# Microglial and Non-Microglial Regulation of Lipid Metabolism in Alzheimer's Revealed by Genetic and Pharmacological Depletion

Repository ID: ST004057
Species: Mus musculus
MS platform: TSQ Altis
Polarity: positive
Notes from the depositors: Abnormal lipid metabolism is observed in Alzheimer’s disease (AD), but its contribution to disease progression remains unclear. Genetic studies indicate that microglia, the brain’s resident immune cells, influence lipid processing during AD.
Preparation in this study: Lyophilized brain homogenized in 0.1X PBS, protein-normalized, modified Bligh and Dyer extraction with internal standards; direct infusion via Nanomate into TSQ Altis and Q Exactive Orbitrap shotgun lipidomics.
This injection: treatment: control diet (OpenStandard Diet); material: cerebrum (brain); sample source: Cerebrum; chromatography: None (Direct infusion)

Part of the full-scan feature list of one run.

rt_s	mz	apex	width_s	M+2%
4	874.5	6.1e5	8	-
4	987.5	1.9e5	6	-
5	729.8	2.5e5	5	-
5	867.1	2.4e5	6	-
5	990.8	2.0e5	9	-
6	676.9	3.1e5	5	-
6	913.0	2.3e5	13	-
6	988.2	2.1e5	6	-
6	639.7	2.4e5	7	-
6	649.6	2.1e5	16	-
7	856.5	9.4e5	5	-
7	830.1	2.3e5	7	-
7	636.5	2.3e5	8	-
7	960.0	2.2e5	22	-
8	719.2	3.1e5	7	-
8	998.3	2.6e5	16	-
8	617.0	2.3e5	9	-
8	989.9	2.3e5	6	-
8	655.5	2.2e5	11	-
8	945.2	2.1e5	7	-
8	642.0	1.7e5	14	-
8	659.0	1.6e5	6	-
9	733.0	4.9e5	7	-
9	716.6	2.8e5	7	-
9	987.8	2.7e5	6	-
9	953.8	2.5e5	12	-
9	939.4	2.5e5	14	-
9	852.0	2.5e5	7	-
9	604.1	2.4e5	13	-
9	873.0	2.2e5	11	-
9	658.2	1.7e5	8	-
10	615.0	3.6e5	8	-
10	654.8	3.2e5	13	-
10	878.9	2.7e5	13	-
10	966.4	2.7e5	38	-
10	859.4	2.7e5	29	-
10	975.8	2.1e5	13	-
10	607.0	1.5e5	31	-
10	905.8	4.9e5	3	-
10	669.1	3.6e5	5	-
10	624.2	3.0e5	6	-
10	726.1	2.9e5	7	-
10	980.6	2.8e5	21	-
10	943.5	2.7e5	14	-
10	678.0	2.2e5	4	-
10	648.0	2.2e5	14	-
11	909.0	2.9e5	9	-
11	947.1	2.7e5	9	-
11	941.2	2.5e5	13	-
11	903.3	2.3e5	12	-
11	660.6	2.0e5	6	-
11	962.9	1.8e5	6	-
11	628.6	1.7e5	6	-
12	868.6	3.4e5	6	-
12	824.9	2.5e5	7	-
12	606.2	2.3e5	10	-
12	641.1	1.7e5	6	-
12	636.1	1.3e5	14	-
13	872.4	4.6e5	6	-
13	975.0	2.3e5	12	-
13	885.2	2.2e5	6	-
14	929.5	2.1e5	8	-
14	961.2	1.8e5	10	-
14	896.4	6.2e5	10	-
14	969.0	2.5e5	19	-
14	865.2	2.3e5	9	-
15	862.3	4.0e5	10	-
15	863.6	3.1e5	13	-
15	871.4	3.1e5	10	-
15	744.3	3.0e5	6	-
15	955.2	1.8e5	8	-
16	898.2	5.4e5	10	-
16	920.1	2.2e5	9	-
16	996.7	2.0e5	7	-
16	663.9	1.8e5	15	-
16	663.1	1.5e5	6	-
17	912.0	2.4e5	9	-
17	617.9	2.0e5	10	-
17	650.3	1.4e5	6	-
18	629.4	7.9e5	4	-
18	888.1	3.3e5	7	-
18	621.5	2.7e5	17	-
18	720.9	2.5e5	7	-
18	882.8	2.3e5	6	-
18	992.7	2.2e5	21	-
18	651.1	2.2e5	6	-
18	702.8	2.2e5	10	-
18	652.2	1.7e5	6	-
18	824.1	3.5e5	9	-
18	877.1	2.2e5	6	-
18	644.7	1.5e5	6	-
19	601.3	6.1e5	9	-
19	870.2	2.8e5	6	-
19	962.9	2.6e5	9	-
19	987.6	2.2e5	8	-
19	984.6	2.0e5	15	-
20	919.6	3.5e5	9	-
20	893.1	2.6e5	26	-
20	978.6	2.3e5	37	-
20	611.0	1.5e5	27	-
21	824.5	1.4e6	3	-
21	746.7	1.0e6	18	-
21	710.8	5.4e5	16	-
21	829.9	3.1e5	6	-
21	876.3	2.6e5	6	-
21	982.2	2.4e5	10	-
21	623.9	2.3e5	7	-
21	992.0	2.2e5	7	-
21	977.8	1.8e5	9	-
21	626.8	1.7e5	9	-
21	658.1	1.6e5	8	-
21	613.7	1.5e5	9	-
21	619.9	1.3e5	15	-
22	907.0	2.4e5	8	-
22	917.6	2.3e5	48	-
22	959.1	2.2e5	7	-
22	906.2	2.0e5	11	-
22	649.1	1.8e5	17	-
22	730.6	6.2e5	35	-
22	729.5	3.5e5	37	-
22	951.7	3.1e5	18	-
22	728.8	3.0e5	8	-
22	853.1	2.8e5	17	-
22	932.5	2.5e5	13	-
22	881.7	2.3e5	10	-
22	911.6	2.1e5	17	-
22	941.1	2.1e5	5	-
22	716.0	2.0e5	11	-
22	634.0	1.9e5	10	-
22	663.4	1.9e5	14	-
22	648.3	1.8e5	12	-
22	609.3	1.4e5	3	-
23	748.6	9.0e5	9	-
23	667.0	5.3e5	6	-
23	707.2	2.8e5	12	-
23	827.2	2.8e5	17	-
23	717.8	2.6e5	16	-
23	947.4	2.3e5	10	-
23	643.8	1.4e5	9	-
24	649.9	4.5e5	4	-
24	732.2	3.0e5	5	-
24	927.5	2.9e5	17	-
24	924.4	2.7e5	4	-
24	943.1	2.7e5	11	-
24	965.5	2.6e5	25	-
24	903.7	2.2e5	19	-
24	879.9	2.1e5	11	-
25	887.6	4.6e5	6	-
25	674.8	4.3e5	4	-
25	867.6	2.5e5	28	-
25	939.1	2.3e5	8	-
25	904.3	2.2e5	14	-
26	933.6	5.0e5	4	-
26	636.5	1.5e5	8	-
26	958.5	3.4e5	24	-
26	688.1	3.2e5	17	-
26	871.4	3.2e5	15	-
26	957.9	3.0e5	15	-
26	929.6	2.6e5	8	-
26	883.3	2.1e5	8	-
26	628.8	1.7e5	16	-
27	897.7	7.6e5	6	-
27	721.4	5.9e5	13	-
27	844.7	4.5e5	13	-
27	646.7	3.8e5	6	-
27	857.0	3.1e5	5	-
27	926.8	2.9e5	10	-
27	971.4	2.9e5	34	-
27	931.6	2.5e5	36	-
27	941.6	2.4e5	22	-
27	993.7	2.0e5	11	-
27	654.8	1.8e5	7	-
27	608.9	1.4e5	4	-
28	710.2	5.0e5	12	-
28	717.5	3.4e5	18	-
28	869.1	2.0e5	9	-
28	903.0	1.9e5	10	-
29	869.8	7.3e5	4	-
29	884.2	2.3e5	8	-
30	866.0	2.7e5	15	-
30	643.5	2.7e5	6	-
30	845.2	2.6e5	10	-
30	872.4	2.6e5	4	-
30	996.9	2.2e5	19	-
30	955.1	2.2e5	4	-
30	950.3	2.0e5	14	-
30	661.0	1.6e5	5	-
30	885.5	4.5e5	6	-
30	884.6	4.2e5	30	-
30	847.6	3.8e5	18	-
30	657.6	3.0e5	11	-
30	925.5	2.3e5	8	-
30	715.7	2.3e5	4	-
30	629.8	2.3e5	6	-
30	910.1	2.2e5	12	-
30	658.1	1.6e5	10	-
30	634.4	1.6e5	14	-
30	999.6	1.4e5	9	-
31	946.3	3.1e5	16	-
31	986.6	2.6e5	26	-
31	618.9	1.6e5	21	-
32	876.4	3.7e5	8	-
32	729.9	3.2e5	14	-
32	879.0	2.2e5	11	-
32	891.7	2.2e5	22	-
32	601.9	2.0e5	5	-
32	659.0	1.5e5	15	-
33	898.4	6.6e5	3	-
33	687.6	3.0e5	16	-
33	963.4	2.3e5	38	-
33	987.2	2.0e5	20	-
33	664.5	1.5e5	38	-
33	625.9	1.5e5	13	-
33	607.9	1.4e5	16	-
34	970.8	3.0e5	30	-
34	947.8	2.4e5	60	-
34	866.8	2.3e5	10	-
34	996.1	2.1e5	16	-
34	992.4	2.0e5	26	-
34	936.2	1.9e5	18	-
34	927.1	1.9e5	10	-
34	662.1	1.6e5	14	-
34	863.7	4.2e5	33	-
34	896.2	3.0e5	6	-
34	720.1	2.4e5	16	-
34	947.4	2.3e5	9	-
34	719.0	2.3e5	6	-
34	876.1	2.3e5	6	-
34	912.2	2.0e5	5	-
34	916.2	1.8e5	7	-
34	636.9	1.5e5	11	-
35	943.7	3.8e5	17	-
35	691.5	3.3e5	12	-
35	868.6	2.8e5	23	-
35	959.5	2.5e5	14	-
35	934.8	2.5e5	27	-
35	942.2	2.5e5	33	-
35	997.4	2.4e5	14	-
36	973.5	3.8e5	26	-
36	826.8	3.7e5	23	-
36	687.2	3.2e5	29	-
36	651.2	2.8e5	14	-
36	965.0	2.5e5	40	-
36	825.8	2.4e5	4	-
36	922.5	2.2e5	5	-
36	655.5	2.1e5	47	-
36	609.1	1.9e5	17	-
36	606.6	1.6e5	10	-
37	905.7	3.7e5	10	-
37	846.2	3.2e5	10	-
37	976.6	3.1e5	44	-
37	989.9	3.0e5	18	-
37	865.1	2.6e5	12	-
37	988.8	2.6e5	36	-
37	878.0	2.4e5	6	-
37	910.0	2.0e5	14	-
37	649.4	1.7e5	39	-
37	610.6	1.3e5	11	-
38	712.0	3.2e5	7	-
38	686.1	2.9e5	3	-
38	858.2	2.7e5	10	-
38	934.4	2.6e5	14	-
38	883.2	2.5e5	6	-
38	926.7	2.4e5	51	-
38	991.8	2.4e5	65	-
38	881.9	2.3e5	10	-
38	957.4	2.3e5	26	-
38	932.1	2.2e5	6	-
38	646.0	1.9e5	14	-
38	748.8	8.1e5	7	-
38	715.6	4.6e5	5	-
38	825.6	3.1e5	14	-
38	893.3	2.6e5	11	-
38	983.2	2.3e5	11	-
38	902.0	2.3e5	23	-
38	874.1	2.2e5	12	-
38	616.8	1.7e5	13	-
39	746.3	8.2e5	9	-
39	953.6	3.0e5	23	-
39	886.2	2.6e5	7	-
39	727.2	2.5e5	5	-
39	864.2	2.4e5	10	-
39	928.7	2.4e5	30	-
39	995.5	2.2e5	38	-
39	861.2	2.2e5	10	-
39	656.5	2.0e5	10	-
39	670.7	1.6e5	4	-
40	730.9	4.1e5	5	-
40	898.5	3.7e5	25	-
40	872.2	2.6e5	10	-
40	969.9	2.4e5	6	-
40	910.6	2.2e5	5	-
40	976.2	2.1e5	11	-
40	610.0	1.5e5	22	-
41	879.6	2.7e5	31	-
41	996.6	2.6e5	18	-
41	995.0	2.6e5	8	-
41	940.6	2.5e5	26	-
41	628.4	1.9e5	9	-
42	749.7	5.3e5	7	-
42	904.8	2.8e5	5	-
42	602.2	2.0e5	18	-
42	668.8	1.9e5	17	-
42	634.8	1.7e5	10	-
42	620.6	1.4e5	21	-
42	636.1	1.2e5	12	-
42	897.9	3.6e5	18	-
42	984.5	2.2e5	22	-
42	923.0	2.2e5	29	-
42	999.1	2.1e5	19	-
43	901.0	2.1e5	10	-
43	927.1	2.0e5	6	-
44	913.6	8.1e5	8	-
44	643.8	3.9e5	4	-
44	942.6	2.5e5	29	-
44	983.5	2.2e5	22	-
44	645.2	2.2e5	11	-
44	956.2	1.8e5	5	-
44	950.0	1.7e5	6	-
44	666.7	1.6e5	15	-
44	643.2	1.6e5	10	-
44	664.0	1.4e5	7	-
45	691.1	3.1e5	17	-
45	935.2	2.1e5	34	-
45	918.8	2.1e5	11	-
45	649.9	1.4e5	4	-
46	824.3	4.1e5	11	-
46	894.3	2.5e5	14	-
46	926.3	2.2e5	10	-
46	968.9	1.9e5	11	-
46	650.3	1.8e5	15	-
46	634.4	1.7e5	16	-
47	733.6	4.2e5	49	-
47	887.5	3.5e5	4	-
47	861.6	2.6e5	19	-
47	960.9	2.5e5	22	-
47	907.7	2.4e5	18	-
47	965.6	2.3e5	30	-
47	975.7	2.0e5	6	-
47	988.2	2.0e5	22	-
47	656.2	1.3e5	14	-
47	629.5	4.3e5	11	-
47	881.6	3.4e5	9	-
47	859.1	2.9e5	7	-
47	603.7	2.6e5	30	-
47	882.2	2.5e5	51	-
47	659.6	2.4e5	15	-
47	878.0	2.3e5	19	-
47	918.3	2.3e5	10	-
47	921.0	2.1e5	34	-
47	988.4	2.0e5	14	-
47	627.6	1.9e5	20	-
47	637.8	1.2e5	4	-
48	993.6	4.1e5	14	-
48	931.2	3.3e5	22	-
48	713.0	2.8e5	21	-
48	862.9	2.7e5	19	-
48	933.4	2.6e5	26	-
48	992.8	2.4e5	9	-
48	947.2	2.3e5	30	-
48	940.4	2.2e5	26	-
48	979.1	2.1e5	22	-
48	601.7	1.9e5	11	-
48	638.8	1.7e5	14	-
49	937.4	3.3e5	9	-
49	949.5	2.5e5	5	-
49	615.2	2.0e5	6	-
49	657.7	1.7e5	17	-
49	608.7	9.7e4	3	-
50	944.6	3.1e5	22	-
50	718.0	2.8e5	11	-
50	990.6	2.7e5	18	-
50	975.3	2.6e5	9	-
50	865.2	2.2e5	12	-
50	605.0	1.8e5	25	-
50	729.7	1.7e5	6	-
51	939.3	2.9e5	24	-
51	973.3	2.2e5	10	-
51	728.2	2.2e5	9	-
51	888.7	1.9e5	10	-
51	941.8	2.9e5	16	-
51	927.5	2.2e5	6	-
51	925.9	2.2e5	20	-
51	869.0	2.0e5	13	-
51	972.9	2.0e5	10	-
51	633.9	1.6e5	14	-
51	635.9	1.6e5	26	-
51	665.0	1.5e5	21	-
51	655.9	9.3e4	6	-
52	901.6	4.6e5	11	-
52	668.1	2.9e5	5	-
52	903.5	2.8e5	30	-
52	974.6	2.7e5	20	-
52	915.2	2.4e5	5	-
52	986.8	2.3e5	3	-
52	939.9	2.1e5	14	-
52	609.4	2.1e5	13	-
52	951.2	1.9e5	6	-
52	665.9	1.8e5	9	-
52	610.5	1.4e5	18	-
